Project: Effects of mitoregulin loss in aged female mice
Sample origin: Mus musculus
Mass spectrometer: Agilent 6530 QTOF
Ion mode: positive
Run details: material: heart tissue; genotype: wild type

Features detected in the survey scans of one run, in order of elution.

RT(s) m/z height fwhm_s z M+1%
336 448.339 4.1e3 7 2 62
336 693.578 1.9e3 6 - -
336 801.554 2.1e4 5 1 76
336 822.485 1.6e4 5 1 53
336 850.591 2.8e3 7 1 60
336 895.662 2.6e3 6 1 53
336 796.552 2.2e3 5 1 39
336 829.581 2.0e3 3 - -
337 696.484 1.1e4 5 1 48
337 766.562 5.7e3 5 1 55
337 225.132 1.9e3 60 - -
338 780.576 2.6e3 5 1 56
338 211.193 2.0e3 46 - -
338 196.127 1.9e3 161 - -
339 434.321 8.6e3 6 2 53
339 867.629 1.3e4 6 1 56
339 239.223 3.3e3 26 - -
340 186.058 1.1e4 55 - -
340 217.105 4.6e3 50 - -
340 331.160 4.6e3 33 - -
340 227.204 1.8e3 45 - -
341 435.369 2.2e3 8 - -
341 173.078 1.8e3 48 - -
341 104.134 4.5e3 151 - -
342 795.645 5.6e3 5 1 58
342 398.326 4.3e3 6 2 50
343 850.557 3.7e3 4 - -
343 776.232 2.8e3 5 1 78
344 496.472 6.4e3 6 1 31
344 1006.766 1.6e4 6 1 61
344 336.262 3.7e3 6 3 80
345 239.223 2.8e3 18 - -
345 540.410 2.5e3 3 - -
346 608.464 2.9e3 8 1 38
346 119.089 2.0e3 60 - -
347 888.519 1.6e4 8 1 59
347 413.305 8.5e3 4 - -
347 972.611 3.3e3 9 1 63
347 822.559 2.6e3 8 - -
347 712.505 2.2e3 8 1 46
348 726.531 9.2e3 5 1 49
348 958.595 6.4e3 9 1 62
348 653.441 5.1e3 6 1 42
348 838.559 4.6e3 9 1 54
349 675.425 3.6e3 6 1 45
349 691.400 2.4e3 6 1 42
350 378.373 2.6e3 6 1 20
350 656.510 2.1e3 6 1 51
351 469.330 3.0e3 19 1 41
351 893.475 1.7e3 9 1 72
351 540.401 2.1e3 11 - -
352 675.544 6.2e3 6 1 47
352 525.900 1.9e3 6 - -
352 526.386 1.9e3 4 - -
352 849.606 1.9e3 6 - -
353 447.349 3.1e3 26 - -
354 900.552 1.8e4 6 1 60
354 786.509 1.3e4 6 1 50
354 752.552 8.4e3 4 1 50
354 894.599 5.2e3 6 1 57
354 724.517 5.1e3 5 1 49
354 701.439 3.6e3 6 1 50
354 717.418 2.9e3 4 1 36
354 827.531 2.3e3 6 - -
354 866.575 2.1e3 26 1 60
354 679.460 2.1e3 6 1 70
354 916.546 2.0e3 6 1 65
354 808.544 2.0e3 9 - -
354 796.554 1.9e3 7 - -
354 809.551 1.6e3 15 1 79
354 422.400 2.5e4 6 1 31
354 826.542 3.3e3 4 - -
354 634.452 2.1e3 4 - -
355 850.581 5.3e3 9 1 57
355 791.550 2.0e3 9 - -
355 817.554 1.9e3 7 - -
355 772.550 1.8e3 6 1 65
356 623.465 2.7e3 6 2 76
356 413.268 2.1e3 11 - -
356 869.612 1.6e3 4 - -
356 790.543 2.1e3 9 - -
357 800.521 1.0e4 6 1 51
357 762.542 2.2e3 10 1 51
358 449.394 1.2e4 6 1 29
358 990.664 2.8e3 4 1 58
359 705.723 1.0e4 4 1 56
359 679.707 3.9e3 4 1 53
360 731.739 8.5e3 4 1 52
360 429.373 5.7e3 6 1 35
360 388.354 2.1e3 4 - -
360 754.619 2.0e3 4 - -
363 723.549 4.4e3 9 1 55
363 679.451 2.3e3 4 - -
363 590.432 2.2e3 11 - -
363 464.444 2.0e3 6 - -
363 836.530 7.0e3 6 1 53
363 1372.000 2.9e3 6 1 83
363 240.152 1.8e3 48 - -
364 773.538 2.4e3 5 - -
364 944.539 2.2e3 6 1 59
364 860.574 1.9e3 6 1 55
364 1026.444 1.6e3 6 1 64
365 814.572 9.1e3 9 1 51
365 892.532 3.7e3 6 1 52
365 514.485 3.4e3 6 1 30
365 851.556 2.9e3 3 2 91
366 816.556 1.4e4 6 1 49
366 870.598 2.9e3 6 - -
366 838.538 2.8e3 4 - -
366 667.983 1.6e3 4 - -
366 842.513 8.3e3 7 1 55
366 894.526 6.2e3 8 1 55
366 810.563 4.3e3 8 1 49
366 827.040 4.0e3 5 1 25
366 884.504 1.9e3 6 1 62
366 589.923 1.8e3 6 1 41
367 645.478 1.7e4 6 2 95
367 430.656 6.2e3 6 3 85
367 976.431 3.8e3 7 1 54
367 1289.944 3.7e3 6 1 80
367 911.514 3.7e3 9 - -
367 809.556 2.1e3 7 - -
367 589.928 1.9e3 5 1 38
367 728.527 1.9e3 8 - -
368 886.571 5.4e3 4 1 56
368 704.525 3.0e3 11 1 53
368 736.494 3.7e3 7 1 48
368 795.639 2.3e3 4 - -
368 398.328 1.7e3 4 - -
369 776.534 2.6e3 5 1 51
369 862.584 1.7e3 7 1 78
370 754.540 1.9e4 7 1 46
370 798.565 3.8e3 8 1 51
370 495.892 3.5e3 5 2 67
370 738.531 2.2e3 14 - -
371 937.529 5.0e3 4 1 57
371 850.593 4.4e3 9 1 62
371 1002.447 3.5e3 3 1 61
371 872.579 3.3e3 6 1 50
371 840.049 3.2e3 3 2 88
371 910.511 2.7e3 4 - -
371 922.545 2.2e3 13 - -
371 912.519 2.2e3 9 1 49
371 853.054 1.4e4 10 - -
371 738.540 2.3e3 10 - -
371 1656.099 1.6e3 3 1 109
372 1634.111 8.4e3 9 1 111
372 846.596 2.9e3 7 1 61
373 542.478 2.7e3 6 - -
373 810.575 2.6e3 7 - -
373 829.565 2.0e3 6 - -
373 427.378 2.3e4 6 1 28
373 1682.110 2.0e4 7 1 136
373 1267.333 9.0e3 8 2 152
373 841.564 8.7e3 9 2 105
373 1682.614 7.7e3 6 1 85
373 1256.340 6.9e3 7 2 166
373 1671.116 6.5e3 4 2 185
373 444.405 5.6e3 6 1 27
373 770.514 5.6e3 6 1 52
373 575.908 4.7e3 6 2 73
373 833.227 3.8e3 6 - -
373 931.686 3.6e3 8 1 63
373 845.064 3.3e3 5 2 67
373 1663.620 2.6e3 6 1 72
373 1150.804 1.9e3 6 1 73
373 917.674 1.8e3 9 1 75
373 789.565 1.7e3 5 - -
374 514.484 3.6e3 7 1 40
374 1248.349 2.8e3 9 2 156
374 1687.098 2.4e3 6 2 111
374 528.498 2.1e3 7 - -
375 902.575 1.1e4 6 1 55
375 1592.066 1.0e4 4 1 102
375 765.529 3.8e3 4 - -
375 1642.085 3.1e3 5 1 101
375 885.548 2.0e3 6 - -
376 812.525 2.3e4 4 1 53
376 1610.110 4.3e3 6 1 97
376 1637.114 2.7e3 9 1 100
376 1560.094 2.5e3 5 1 89
376 1614.059 2.1e3 5 1 107
376 1519.119 1.8e3 4 1 100
376 837.582 3.9e3 13 - -
376 784.499 3.3e3 6 1 53
377 868.526 1.8e4 11 1 57
377 845.068 2.9e3 10 - -
377 1511.029 2.1e3 4 1 89
378 698.498 1.1e4 5 1 47
378 768.567 4.2e3 6 1 48
378 464.445 1.7e3 6 - -
378 920.538 8.4e3 13 1 64
378 1671.021 5.8e3 5 1 119
378 827.541 5.3e3 6 - -
378 711.540 4.8e3 6 1 47
378 910.510 3.1e3 6 1 61
378 803.549 3.0e3 5 - -
379 937.527 4.5e3 7 1 59
379 1622.102 3.6e3 6 1 106
379 1002.445 3.5e3 7 1 64
